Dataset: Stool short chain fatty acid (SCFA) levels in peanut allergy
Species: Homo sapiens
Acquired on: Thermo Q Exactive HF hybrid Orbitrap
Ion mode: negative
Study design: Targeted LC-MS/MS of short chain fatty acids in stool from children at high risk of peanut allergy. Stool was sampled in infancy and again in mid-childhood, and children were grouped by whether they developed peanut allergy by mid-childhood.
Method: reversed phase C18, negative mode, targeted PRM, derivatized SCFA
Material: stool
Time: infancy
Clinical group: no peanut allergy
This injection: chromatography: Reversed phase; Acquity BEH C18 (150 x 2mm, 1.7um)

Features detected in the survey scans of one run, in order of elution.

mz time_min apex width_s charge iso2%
159.8859 5.62 5.7e3 2 - -
244.9854 5.62 5.4e3 3 - -
227.0535 5.62 5.1e3 7 - -
166.9259 5.63 1.2e4 51 - -
438.8743 5.63 7.5e3 32 - -
463.8962 5.63 5.7e3 5 - -
341.9058 5.63 5.3e3 6 - -
384.8941 5.63 4.8e3 5 - -
250.9157 5.63 6.2e3 5 - -
171.8313 5.63 6.2e3 3 - -
216.8889 5.63 5.2e3 6 - -
236.1039 5.63 5.0e3 3 - -
365.8894 5.64 8.9e3 11 - -
292.8705 5.64 7.8e3 47 - -
191.9313 5.64 6.7e3 5 - -
161.8932 5.66 6.3e3 6 - -
168.9231 5.66 5.8e3 4 - -
172.9818 5.66 5.4e3 8 - -
269.0491 5.66 5.4e3 5 - -
225.0016 5.66 4.9e3 3 - -
160.9136 5.66 7.2e3 2 - -
180.8123 5.66 6.0e3 5 - -
163.0392 5.66 4.8e3 2 - -
342.8251 5.67 5.1e3 3 - -
244.8975 5.67 6.4e3 6 - -
284.8864 5.67 5.0e3 4 - -
222.9108 5.68 6.1e3 3 - -
311.1689 5.68 5.6e3 2 - -
244.9854 5.69 5.8e3 3 - -
168.9195 5.69 5.0e3 6 - -
211.0972 5.69 1.2e4 21 - -
160.9144 5.69 1.1e4 3 - -
388.8741 5.69 5.8e3 3 - -
284.9248 5.70 9.5e3 25 - -
237.8974 5.70 8.6e3 41 - -
317.8924 5.70 8.1e3 44 - -
250.9647 5.70 1.2e4 27 - -
235.9902 5.70 1.2e4 3 - -
181.0158 5.70 1.1e4 5 - -
279.0002 5.70 5.7e3 2 - -
321.9410 5.71 2.6e4 6 - -
296.8904 5.71 1.4e4 37 - -
230.8997 5.71 1.4e4 32 - -
159.9810 5.71 9.2e3 7 - -
185.9155 5.71 7.6e3 3 - -
273.9235 5.71 7.2e3 3 - -
232.9878 5.71 1.7e4 2 - -
220.9126 5.71 1.6e4 65 - -
365.8892 5.71 1.4e4 3 - -
244.9477 5.71 1.3e4 13 - -
236.9361 5.71 7.2e3 2 - -
271.0647 5.72 1.5e4 2 - -
179.9804 5.72 1.0e4 11 - -
273.0982 5.72 8.7e3 19 - -
180.9298 5.72 1.0e4 4 - -
384.8849 5.72 9.3e3 3 - -
450.0716 5.73 1.5e4 3 - -
171.0192 5.73 1.2e4 5 - -
218.9699 5.73 1.8e4 3 - -
407.9909 5.73 1.2e4 3 - -
343.0015 5.73 1.2e4 3 - -
150.9459 5.73 1.1e4 38 - -
180.9231 5.73 1.1e4 3 - -
303.9955 5.74 2.5e4 6 - -
179.0646 5.74 1.8e4 6 - -
215.0920 5.74 1.7e4 3 - -
288.9725 5.74 1.6e4 3 - -
241.0659 5.74 1.6e4 7 - -
160.9145 5.74 1.4e4 6 - -
399.9574 5.74 2.4e4 8 - -
234.7613 5.74 2.4e4 2 - -
402.8990 5.74 1.6e4 13 - -
347.9550 5.74 1.5e4 2 - -
436.8775 5.74 1.5e4 18 - -
315.0120 5.74 9.9e3 2 - -
429.1207 5.75 2.5e4 7 - -
322.9139 5.75 2.1e4 24 - -
447.0528 5.75 1.7e4 5 - -
431.1278 5.75 1.4e4 5 - -
162.9816 5.75 1.0e4 4 - -
372.9963 5.75 2.5e4 4 - -
153.0629 5.75 2.4e4 6 - -
174.9142 5.75 1.9e4 4 - -
305.9936 5.75 1.3e4 5 - -
297.0009 5.76 2.3e4 3 - -
175.9680 5.76 1.9e4 12 - -
340.0031 5.76 1.2e4 4 - -
178.0615 5.76 2.5e4 4 - -
316.8875 5.76 2.4e4 6 - -
328.9510 5.76 2.3e4 7 - -
176.0457 5.76 2.1e4 4 - -
300.9967 5.76 2.1e4 4 - -
371.9831 5.76 1.8e4 3 - -
333.0511 5.76 1.8e4 4 - -
317.9514 5.76 1.5e4 10 - -
324.9427 5.76 1.3e4 8 - -
362.8751 5.76 1.3e4 3 - -
285.0922 5.77 2.5e4 5 - -
150.0187 5.77 2.4e4 3 - -
231.0306 5.77 2.0e4 6 - -
320.8864 5.77 1.9e4 4 - -
283.0647 5.77 1.4e4 5 - -
293.9536 5.77 2.2e4 7 - -
294.9701 5.77 2.0e4 6 - -
286.9084 5.77 1.9e4 4 - -
174.9965 5.77 1.8e4 8 - -
288.9367 5.77 1.6e4 149 - -
316.8969 5.77 1.4e4 6 - -
181.0803 5.78 2.6e4 7 - -
196.3433 5.78 2.6e4 3 - -
197.8111 5.78 2.2e4 5 - -
218.9699 5.78 1.5e4 3 - -
194.7761 5.78 1.5e4 3 - -
248.9095 5.78 1.8e4 24 - -
450.0716 5.78 1.5e4 3 - -
154.9896 5.78 1.5e4 61 - -
180.9293 5.78 1.3e4 7 - -
295.9823 5.79 2.5e4 6 - -
318.9220 5.79 1.9e4 7 - -
370.8868 5.79 1.6e4 68 - -
329.1548 5.79 1.5e4 2 - -
333.8985 5.79 1.3e4 14 - -
171.0267 5.79 1.0e4 2 - -
425.0988 5.79 2.6e4 3 - -
203.3271 5.79 2.3e4 4 - -
265.0307 5.79 1.9e4 3 - -
323.9379 5.79 1.8e4 3 - -
322.9044 5.79 1.7e4 9 - -
327.9740 5.79 1.6e4 3 - -
187.9338 5.79 1.3e4 11 - -
320.9039 5.79 1.3e4 6 - -
224.9126 5.79 1.2e4 10 - -
181.0158 5.79 1.1e4 3 - -
282.9498 5.79 1.1e4 12 - -
188.8872 5.79 1.1e4 3 - -
166.0137 5.79 1.0e4 2 - -
200.1656 5.80 1.9e4 4 - -
182.9767 5.80 1.8e4 75 - -
396.9387 5.80 1.6e4 3 - -
154.9456 5.80 1.4e4 5 - -
222.8856 5.80 1.4e4 6 - -
239.0536 5.80 1.3e4 10 - -
230.8997 5.80 1.3e4 68 - -
160.8919 5.80 1.2e4 28 - -
399.9201 5.80 1.1e4 13 - -
270.0731 5.80 1.1e4 3 - -
151.0391 5.80 9.5e3 6 - -
400.9096 5.80 1.6e4 6 - -
343.8937 5.80 8.2e3 6 - -
154.9953 5.81 1.6e4 24 - -
309.8703 5.81 1.5e4 15 - -
324.8825 5.81 1.5e4 3 - -
185.0060 5.81 1.2e4 6 - -
323.9094 5.81 1.1e4 68 - -
292.9869 5.81 1.1e4 2 - -
271.0647 5.81 9.9e3 6 - -
168.9473 5.81 9.2e3 2 - -
216.9282 5.81 8.9e3 13 - -
215.9262 5.81 1.3e4 46 - -
163.9405 5.81 1.1e4 12 - -
222.9059 5.81 1.0e4 24 - -
390.9018 5.81 8.4e3 10 - -
164.8947 5.81 7.2e3 23 - -
234.7613 5.82 2.1e4 4 - -
199.0582 5.82 1.7e4 30 - -
188.9326 5.82 1.5e4 54 - -
239.1228 5.82 1.3e4 33 - -
182.8994 5.82 1.3e4 65 - -
321.1205 5.82 1.3e4 3 - -
169.0499 5.82 1.2e4 6 - -
323.9006 5.82 1.2e4 2 - -
437.8489 5.82 1.1e4 8 - -
210.9495 5.82 1.0e4 9 - -
411.8940 5.82 7.8e3 9 - -
237.8975 5.82 7.8e3 38 - -
420.8415 5.82 2.0e4 66 - -
294.9431 5.82 1.7e4 9 - -
225.9154 5.82 1.0e4 12 - -
284.9248 5.82 8.6e3 65 - -
186.9387 5.82 8.5e3 8 - -
341.9059 5.82 7.7e3 2 - -
226.9005 5.82 7.4e3 4 - -
181.9370 5.82 1.8e4 37 - -
442.8943 5.82 1.6e4 68 - -
180.9229 5.82 1.2e4 5 - -
388.8916 5.82 1.1e4 66 - -
201.9319 5.82 9.5e3 4 - -
254.9057 5.82 9.2e3 4 - -
217.1078 5.82 9.1e3 28 - -
218.9341 5.82 8.8e3 5 - -
184.8892 5.82 8.3e3 8 - -
185.9155 5.82 7.8e3 2 - -
159.9644 5.82 7.6e3 53 - -
335.8964 5.82 7.3e3 3 - -
391.8970 5.82 5.9e3 1 - -
209.9350 5.83 1.8e4 32 - -
215.0922 5.83 1.2e4 38 - -
337.8892 5.83 1.1e4 12 - -
364.8781 5.83 7.7e3 64 - -
243.0873 5.83 7.2e3 33 - -
447.1768 5.83 1.1e4 2 - -
316.8971 5.83 9.4e3 47 - -
274.9604 5.83 7.6e3 51 - -
196.9214 5.83 7.2e3 64 - -
174.9975 5.84 1.1e4 5 - -
249.9049 5.84 1.1e4 65 - -
249.9346 5.84 9.2e3 28 - -
235.9919 5.84 7.8e3 4 - -
189.0763 5.84 7.4e3 28 - -
390.8748 5.84 5.8e3 5 - -
200.9190 5.84 5.1e3 2 - -
343.8672 5.84 1.8e4 56 - -
154.8976 5.84 1.8e4 54 - -
240.9108 5.84 1.5e4 53 - -
243.9561 5.84 9.1e3 26 - -
162.9117 5.84 7.8e3 6 - -
227.0535 5.84 7.1e3 21 - -
301.9345 5.84 4.7e3 2 - -
176.8166 5.85 2.1e4 96 - -
174.9142 5.85 1.6e4 7 - -
298.8875 5.85 9.6e3 11 - -
316.8749 5.85 9.0e3 46 - -
244.9853 5.85 7.0e3 13 - -
200.9401 5.85 6.9e3 33 - -
233.0430 5.85 9.0e3 2 - -
202.9605 5.85 5.9e3 61 - -
287.9060 5.86 8.9e3 25 - -
295.8818 5.86 6.6e3 8 - -
172.9817 5.86 5.1e3 2 - -
385.9393 5.86 4.9e3 3 - -
265.9107 5.86 1.9e4 66 - -
296.8904 5.86 1.4e4 66 - -
363.8698 5.86 1.1e4 9 - -
292.9869 5.86 9.5e3 6 - -
292.8706 5.86 7.5e3 63 - -
369.8612 5.86 7.0e3 47 - -
225.0616 5.86 5.0e3 4 - -
430.9288 5.86 4.8e3 2 - -
187.0606 5.87 6.6e3 46 - -
219.8623 5.87 5.9e3 7 - -
187.9414 5.87 5.6e3 4 - -
193.9318 5.87 5.2e3 3 - -
283.9471 5.87 4.7e3 8 - -
210.9832 5.87 7.9e3 62 - -
273.9235 5.87 6.9e3 39 - -
182.9209 5.87 5.6e3 15 - -
160.9145 5.88 8.5e3 4 - -
411.8552 5.88 8.1e3 62 - -
259.0137 5.88 7.2e3 12 - -
389.8919 5.88 5.8e3 2 - -
377.8673 5.88 8.8e3 22 - -
156.0657 5.88 7.2e3 4 - -
284.8864 5.88 5.5e3 2 - -
342.8251 5.88 5.3e3 5 - -
168.9481 5.89 7.9e3 6 - -
391.8972 5.89 6.7e3 6 - -
196.8846 5.89 5.9e3 20 - -
156.8945 5.89 1.2e4 69 - -
291.8652 5.90 6.5e3 56 - -
242.8748 5.90 5.1e3 1 - -
315.0951 5.90 7.6e3 3 - -
180.9229 5.91 8.3e3 23 - -
288.0759 5.91 7.0e3 3 - -
224.8827 5.91 6.8e3 61 - -
312.9355 5.91 6.0e3 5 - -
462.8795 5.91 5.5e3 8 - -
231.8631 5.91 5.3e3 7 - -
241.1081 5.91 5.2e3 2 - -
341.9058 5.91 4.9e3 7 - -
191.9297 5.91 6.0e3 8 - -
207.0507 5.91 5.9e3 3 - -
207.9844 5.91 5.0e3 6 - -
235.9901 5.92 1.0e4 5 - -
424.8186 5.92 7.0e3 18 - -
222.9108 5.92 6.7e3 61 - -
171.8311 5.92 6.2e3 2 - -
197.0272 5.92 5.3e3 6 - -
237.9243 5.92 5.2e3 19 - -
180.8121 5.92 6.9e3 10 - -
324.8590 5.92 6.9e3 14 - -
160.9135 5.92 6.7e3 3 - -
355.8555 5.92 4.8e3 3 - -
180.9299 5.92 9.5e3 4 - -
377.8578 5.92 6.2e3 1 - -
220.9236 5.92 5.9e3 5 - -
239.1288 5.92 5.9e3 3 - -
199.0020 5.92 4.9e3 3 - -
352.8729 5.93 6.5e3 13 - -
273.0982 5.93 5.9e3 8 - -
239.0924 5.93 5.6e3 10 - -
388.8744 5.93 5.2e3 3 - -
204.9562 5.93 4.7e3 6 - -
292.1054 5.93 2.3e4 3 - -
266.9946 5.93 5.4e3 2 - -
246.9234 5.93 5.3e3 8 - -
175.0604 5.93 4.7e3 4 - -
209.8334 5.94 1.8e4 62 - -
209.9186 5.94 6.5e3 64 - -
309.8566 5.94 6.2e3 9 - -
172.8296 5.94 4.7e3 2 - -
156.0657 5.95 5.8e3 4 - -
171.0192 5.95 5.2e3 5 - -
208.0611 5.96 1.6e4 3 - -
168.9480 5.96 8.0e3 3 - -
238.8898 5.96 7.7e3 39 - -
191.9306 5.96 7.3e3 10 - -
409.0769 5.97 1.7e4 3 - -
160.9138 5.97 7.1e3 6 - -
161.8932 5.97 5.6e3 6 - -
377.0662 5.97 2.1e4 3 - -
235.9918 5.97 8.5e3 4 - -
379.0632 5.97 6.1e3 2 - -
272.8900 5.97 5.6e3 10 - -
332.9324 5.97 4.8e3 2 - -
267.9088 5.97 9.6e3 34 - -
180.9289 5.97 9.3e3 9 - -
416.2420 5.97 9.1e3 2 - -
291.0737 5.97 6.5e3 2 - -
291.8747 5.97 6.5e3 26 - -
390.8746 5.97 5.8e3 3 - -
375.8440 5.97 5.7e3 14 - -
455.0826 5.97 5.0e3 1 - -
175.0604 5.97 4.7e3 3 - -
404.0851 5.98 1.3e4 4 - -
337.0793 5.98 5.9e3 1 - -
197.8074 5.98 5.6e3 30 - -
225.0016 5.98 4.9e3 3 - -
162.8383 5.98 9.5e3 51 - -
284.8863 5.98 5.0e3 5 - -
200.9971 5.99 1.8e4 3 - -
174.9141 5.99 1.5e4 11 - -
160.9144 5.99 8.9e3 4 - -
200.9190 5.99 6.5e3 8 - -
345.9019 5.99 4.8e3 2 - -
235.8614 5.99 1.0e4 11 - -
355.8555 5.99 4.8e3 3 - -
389.8919 6.00 6.4e3 10 - -
180.8125 6.00 6.2e3 13 - -
200.1287 6.00 5.7e3 12 - -
335.8966 6.00 5.6e3 4 - -
388.8744 6.00 4.7e3 4 - -
171.8312 6.00 7.0e3 10 - -
345.8644 6.00 5.8e3 14 - -
207.8774 6.00 4.9e3 7 - -
417.9254 6.01 5.9e3 23 - -
390.0167 6.01 5.9e3 3 - -
314.9530 6.01 5.0e3 2 - -
361.1134 6.01 1.5e4 3 - -
189.8701 6.01 6.9e3 23 - -
407.1189 6.01 6.2e3 2 - -
392.0144 6.01 5.1e3 1 - -
231.8631 6.01 4.8e3 3 - -
385.9393 6.02 4.7e3 8 - -
411.8940 6.02 7.4e3 55 - -
160.8412 6.03 9.8e3 65 - -
384.8941 6.03 4.9e3 3 - -
226.9005 6.03 4.8e3 3 - -
390.8746 6.03 4.9e3 2 - -
301.9184 6.04 1.5e4 65 - -
225.0616 6.04 5.2e3 5 - -
319.8887 6.04 4.8e3 4 - -
242.8747 6.04 6.0e3 12 - -
244.9395 6.04 4.9e3 5 - -
306.9378 6.04 4.8e3 5 - -
208.9605 6.04 4.7e3 5 - -
166.9259 6.04 1.1e4 49 - -
264.9286 6.04 6.6e3 46 - -
314.9242 6.04 6.0e3 4 - -
161.8932 6.04 5.9e3 7 - -
288.9148 6.04 4.9e3 1 - -
296.9487 6.04 4.8e3 7 - -
468.8972 6.05 6.8e3 8 - -
318.8750 6.05 6.4e3 9 - -
207.0507 6.05 5.9e3 3 - -
250.9157 6.05 5.4e3 5 - -
267.9239 6.05 5.2e3 4 - -
358.8612 6.06 5.2e3 18 - -
351.9012 6.07 7.0e3 62 - -
263.8895 6.07 6.0e3 4 - -
259.9095 6.07 5.5e3 4 - -
160.9142 6.07 7.3e3 2 - -
226.1104 6.07 5.4e3 10 - -
186.1130 6.07 4.9e3 5 - -
265.8900 6.08 2.0e4 72 - -
154.9227 6.08 1.0e4 63 - -
181.0156 6.08 9.2e3 14 - -
305.9178 6.08 8.2e3 46 - -
168.9195 6.08 6.6e3 19 - -
301.9346 6.08 5.8e3 13 - -
430.9286 6.08 5.5e3 2 - -
305.0739 6.08 5.3e3 1 - -
295.9055 6.08 5.0e3 3 - -
220.9237 6.08 4.7e3 1 - -
204.8924 6.08 6.8e3 15 - -
235.9903 6.09 9.7e3 15 - -
249.9187 6.09 7.2e3 58 - -
259.0138 6.09 5.8e3 5 - -
314.8740 6.09 5.5e3 11 - -
433.8371 6.09 5.1e3 12 - -
272.8900 6.09 4.9e3 7 - -
